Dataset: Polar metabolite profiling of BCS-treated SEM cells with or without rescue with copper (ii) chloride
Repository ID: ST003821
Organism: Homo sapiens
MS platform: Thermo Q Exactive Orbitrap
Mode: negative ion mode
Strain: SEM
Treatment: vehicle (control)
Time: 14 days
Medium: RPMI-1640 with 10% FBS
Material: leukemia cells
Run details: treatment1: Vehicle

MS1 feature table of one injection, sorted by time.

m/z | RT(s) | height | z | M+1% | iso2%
176.039 | 182 | 1.5e5 | - | - | -
294.982 | 182 | 1.2e5 | - | - | -
197.021 | 184 | 4.4e5 | - | - | -
258.921 | 184 | 3.8e5 | - | - | -
298.914 | 184 | 1.7e5 | - | - | -
276.932 | 184 | 1.6e5 | - | - | -
490.881 | 185 | 1.1e6 | 1 | 19 | 21
111.004 | 185 | 2.4e5 | - | - | -
100.986 | 187 | 2.0e5 | - | - | -
233.046 | 187 | 1.3e5 | - | - | -
96.970 | 187 | 9.9e4 | - | - | -
397.947 | 188 | 4.9e5 | - | - | -
198.954 | 188 | 3.2e5 | - | - | -
444.973 | 188 | 1.5e5 | - | - | -
198.041 | 188 | 1.2e5 | - | - | -
183.078 | 188 | 1.0e5 | - | - | -
309.062 | 189 | 2.8e5 | - | - | -
142.963 | 190 | 6.6e5 | - | - | -
144.030 | 190 | 1.3e5 | - | - | -
257.925 | 190 | 1.2e5 | - | - | -
370.973 | 190 | 1.2e5 | - | - | -
211.061 | 191 | 5.0e5 | - | - | -
287.041 | 191 | 3.9e5 | - | - | -
230.986 | 191 | 3.7e5 | - | - | -
170.046 | 191 | 3.4e5 | - | - | -
259.046 | 191 | 3.1e5 | - | - | -
199.025 | 191 | 2.4e5 | - | - | -
193.062 | 191 | 1.6e5 | - | - | -
143.035 | 191 | 1.5e5 | - | - | -
217.036 | 191 | 1.3e5 | - | - | -
139.040 | 191 | 1.2e5 | - | - | -
116.928 | 191 | 1.2e5 | - | - | -
229.035 | 191 | 1.2e5 | - | - | -
181.026 | 191 | 1.2e5 | - | - | -
283.046 | 191 | 1.1e5 | - | - | -
424.958 | 191 | 1.0e5 | - | - | -
447.015 | 191 | 9.9e4 | - | - | -
742.956 | 193 | 2.0e5 | - | - | -
159.066 | 193 | 1.8e5 | - | - | -
181.051 | 193 | 9.7e4 | - | - | -
